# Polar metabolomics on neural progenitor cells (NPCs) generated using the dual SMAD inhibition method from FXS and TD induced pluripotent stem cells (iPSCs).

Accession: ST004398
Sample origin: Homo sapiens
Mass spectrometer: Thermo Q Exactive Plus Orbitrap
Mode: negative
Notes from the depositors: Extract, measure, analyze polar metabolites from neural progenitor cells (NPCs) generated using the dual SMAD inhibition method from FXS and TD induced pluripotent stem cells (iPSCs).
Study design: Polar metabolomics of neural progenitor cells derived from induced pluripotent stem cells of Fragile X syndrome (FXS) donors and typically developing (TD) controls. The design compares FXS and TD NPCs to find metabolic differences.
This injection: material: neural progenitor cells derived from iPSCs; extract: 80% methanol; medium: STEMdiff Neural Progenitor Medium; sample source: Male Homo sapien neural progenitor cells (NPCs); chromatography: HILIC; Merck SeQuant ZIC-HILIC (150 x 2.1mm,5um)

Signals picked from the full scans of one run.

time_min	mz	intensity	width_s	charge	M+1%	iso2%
11.02	73.015	1.4e5	6	-	-	-
11.03	310.979	2.3e5	10	-	-	-
11.05	217.016	2.7e5	13	-	-	-
11.05	213.001	2.5e5	14	-	-	-
11.05	103.039	1.7e5	112	-	-	-
11.05	450.949	3.1e5	26	1	21	6
11.07	143.035	3.6e5	23	-	-	-
11.07	155.035	3.1e5	24	-	-	-
11.07	296.983	2.5e5	14	-	-	-
11.07	191.046	2.4e5	9	-	-	-
11.07	186.041	1.7e5	23	-	-	-
11.10	262.057	2.2e5	14	-	-	-
11.10	94.037	1.9e5	239	-	-	-
11.10	90.026	1.8e5	50	-	-	-
11.10	130.050	1.5e5	59	-	-	-
11.10	182.963	1.3e5	40	-	-	-
11.12	259.023	1.6e5	15	-	-	-
11.13	478.923	1.4e5	20	-	-	-
11.13	678.985	1.4e5	12	1	15	-
11.14	168.990	4.7e5	17	-	-	-
11.14	458.949	3.9e5	16	1	7	-
11.14	217.084	1.8e5	20	-	-	-
11.14	700.968	1.6e5	10	-	-	-
11.17	360.971	9.8e5	17	-	-	-
11.17	122.043	1.3e5	19	-	-	-
11.17	398.956	3.3e5	14	1	8	-
11.17	480.931	1.7e5	22	-	-	-
11.19	117.020	5.0e5	9	-	-	-
11.19	115.014	3.6e5	33	-	-	-
11.19	604.071	3.5e5	11	1	21	7
11.19	205.035	3.1e5	9	-	-	-
11.19	72.992	1.8e5	7	-	-	-
11.19	182.046	1.7e5	42	-	-	-
11.19	106.036	1.5e5	19	-	-	-
11.22	191.028	2.2e5	6	-	-	-
11.22	176.065	1.7e5	7	-	-	-
11.22	209.067	1.5e5	14	-	-	-
11.22	121.059	1.5e5	32	-	-	-
11.22	204.052	1.4e5	7	-	-	-
11.22	195.052	1.3e5	7	-	-	-
11.24	251.470	2.0e5	10	-	-	-
11.27	481.978	7.7e5	13	1	9	3
11.31	85.039	1.3e5	6	-	-	-
11.34	369.000	2.2e5	14	-	-	-
11.36	198.917	1.6e5	19	-	-	-
11.36	402.057	1.4e5	8	-	-	-
11.36	110.071	1.3e5	6	-	-	-
11.38	304.079	1.1e6	9	1	11	-
11.41	117.019	5.9e5	12	-	-	-
11.41	286.068	2.4e5	9	-	-	-
11.41	108.032	2.1e5	32	-	-	-
11.41	201.089	2.0e5	25	-	-	-
11.41	197.083	1.8e5	12	-	-	-
11.41	186.041	1.4e5	9	-	-	-
11.41	226.084	1.4e5	4	-	-	-
11.41	188.082	1.3e5	9	-	-	-
11.43	134.046	2.6e5	26	-	-	-
11.43	126.055	1.4e5	131	-	-	-
11.43	220.900	1.3e5	52	-	-	-
11.46	117.020	5.0e5	12	-	-	-
11.46	170.046	2.7e5	46	-	-	-
11.46	149.082	2.2e5	16	-	-	-
11.46	124.014	1.8e5	12	-	-	-
11.46	206.068	1.7e5	17	-	-	-
11.46	216.052	1.7e5	10	-	-	-
11.46	139.061	1.7e5	12	-	-	-
11.46	119.035	1.6e5	13	-	-	-
11.46	123.066	1.6e5	17	-	-	-
11.46	84.044	1.6e5	7	-	-	-
11.46	163.050	1.5e5	36	-	-	-
11.46	154.998	1.5e5	10	-	-	-
11.46	197.057	1.5e5	7	-	-	-
11.46	137.071	1.4e5	27	-	-	-
11.46	221.104	1.4e5	6	-	-	-
11.46	209.067	1.3e5	7	-	-	-
11.46	149.071	1.3e5	12	-	-	-
11.46	122.054	1.3e5	19	-	-	-
11.48	220.084	2.2e5	7	-	-	-
11.48	167.045	1.6e5	14	-	-	-
11.48	164.057	1.5e5	25	-	-	-
11.50	238.910	1.5e5	69	-	-	-
11.50	260.893	1.3e5	78	-	-	-
11.53	154.086	1.3e5	62	-	-	-
11.60	136.961	2.2e5	81	-	-	-
11.60	73.028	2.1e5	192	-	-	-
11.60	215.068	1.7e5	20	-	-	-
11.60	220.084	1.6e5	4	-	-	-
11.60	197.083	1.4e5	22	-	-	-
11.62	122.032	1.3e5	46	-	-	-
11.65	198.917	1.6e5	17	-	-	-
11.67	304.061	2.1e5	12	1	27	6
11.70	252.924	3.4e5	66	-	-	-
11.70	234.914	2.2e5	66	-	-	-
11.72	196.928	1.5e5	71	-	-	-
11.72	119.035	1.2e5	13	-	-	-
11.82	248.024	2.6e5	16	-	-	-
11.84	204.033	1.7e5	17	-	-	-
11.89	237.871	1.5e5	27	-	-	-
11.89	312.892	1.4e5	59	-	-	-
11.89	238.870	1.4e5	32	-	-	-
11.91	521.984	5.2e5	16	1	12	4
11.91	240.871	2.0e5	30	-	-	-
11.92	579.028	4.2e5	10	1	17	5
11.94	158.943	3.7e5	76	-	-	-
11.94	543.951	1.7e5	13	1	29	19
11.94	152.926	1.4e5	53	-	-	-
11.94	213.185	1.3e5	40	-	-	-
11.94	234.872	1.2e5	29	-	-	-
11.96	72.992	1.7e5	22	-	-	-
11.96	197.082	1.5e5	7	-	-	-
11.96	134.054	1.3e5	10	-	-	-
11.99	117.020	4.7e5	6	-	-	-
11.99	134.046	2.4e5	47	-	-	-
11.99	139.014	1.8e5	14	-	-	-
11.99	164.057	1.8e5	17	-	-	-
11.99	106.036	1.6e5	7	-	-	-
11.99	149.082	1.5e5	17	-	-	-
11.99	123.066	1.4e5	9	-	-	-
11.99	112.003	1.4e5	17	-	-	-
11.99	164.071	1.4e5	85	-	-	-
11.99	195.052	1.4e5	9	-	-	-
11.99	187.081	1.3e5	36	-	-	-
11.99	119.043	1.2e5	7	-	-	-
12.01	84.019	2.6e5	12	-	-	-
12.01	140.964	2.1e5	73	-	-	-
12.01	84.027	1.8e5	35	-	-	-
12.01	233.030	1.4e5	10	-	-	-
12.01	71.012	1.4e5	99	-	-	-
12.03	220.084	2.5e5	3	-	-	-
12.03	109.003	2.5e5	17	-	-	-
12.03	170.996	2.1e5	58	-	-	-
12.03	209.068	2.0e5	6	-	-	-
12.03	182.046	1.9e5	9	-	-	-
12.03	85.039	1.4e5	17	-	-	-
12.03	165.066	1.3e5	25	-	-	-
12.03	279.100	1.2e5	4	-	-	-
12.11	117.019	4.1e5	6	-	-	-
12.11	119.035	1.9e5	17	-	-	-
12.11	180.957	1.7e5	62	-	-	-
12.13	325.185	2.6e5	60	-	-	-
12.15	176.941	2.8e5	76	-	-	-
12.15	152.926	1.3e5	17	-	-	-
12.15	122.032	1.3e5	22	-	-	-
12.18	117.020	3.9e5	6	-	-	-
12.18	169.097	1.3e5	68	-	-	-
12.20	129.029	2.0e5	26	-	-	-
12.23	162.959	2.4e5	72	-	-	-
12.23	224.916	1.8e5	72	-	-	-
12.25	311.169	2.1e5	56	-	-	-
12.25	122.966	2.0e5	76	-	-	-
12.27	265.148	2.7e5	57	-	-	-
12.30	94.003	8.4e5	6	-	-	-
12.30	117.020	4.7e5	7	-	-	-
12.30	76.003	3.7e5	9	-	-	-
12.30	154.946	3.5e5	33	-	-	-
12.30	79.029	2.3e5	6	-	-	-
12.30	156.041	2.1e5	16	-	-	-
12.30	112.003	2.0e5	7	-	-	-
12.30	72.992	2.0e5	11	-	-	-
12.30	121.003	1.9e5	7	-	-	-
12.30	76.987	1.9e5	6	-	-	-
12.30	85.003	1.6e5	6	-	-	-
12.30	207.052	1.6e5	34	-	-	-
12.30	139.061	1.5e5	27	-	-	-
12.30	99.055	1.5e5	62	-	-	-
12.30	143.045	1.3e5	7	-	-	-
12.30	185.111	1.2e5	43	-	-	-
12.32	148.062	2.4e5	33	-	-	-
12.32	119.035	1.8e5	7	-	-	-
12.32	164.057	1.6e5	14	-	-	-
12.32	149.082	1.4e5	17	-	-	-
12.33	232.925	2.0e5	23	-	-	-
12.35	208.934	2.0e5	19	-	-	-
12.35	217.084	1.6e5	11	-	-	-
12.35	156.942	1.3e5	60	-	-	-
12.35	323.146	5.6e5	17	1	13	-
12.37	228.089	6.7e5	7	-	-	-
12.37	176.082	4.6e5	33	-	-	-
12.37	232.084	4.0e5	7	-	-	-
12.37	226.073	3.2e5	7	-	-	-
12.37	240.089	3.1e5	7	-	-	-
12.37	230.068	3.0e5	7	-	-	-
12.37	253.084	2.8e5	3	-	-	-
12.37	212.057	2.8e5	27	-	-	-
12.37	239.105	2.8e5	7	-	-	-
12.37	244.084	2.6e5	13	-	-	-
12.37	182.046	2.6e5	14	-	-	-
12.37	215.057	2.4e5	23	-	-	-
12.37	246.100	2.3e5	7	-	-	-
12.37	267.100	2.2e5	7	-	-	-
12.37	269.116	2.1e5	7	-	-	-
12.37	273.111	2.0e5	3	-	-	-
12.37	215.068	1.9e5	23	-	-	-
12.37	197.083	1.9e5	33	-	-	-
12.37	231.089	1.9e5	7	-	-	-
12.37	251.105	1.9e5	7	-	-	-
12.37	282.111	1.9e5	3	-	-	-
12.37	258.100	1.8e5	7	-	-	-
12.37	239.069	1.8e5	3	-	-	-
12.37	229.073	1.8e5	8	-	-	-
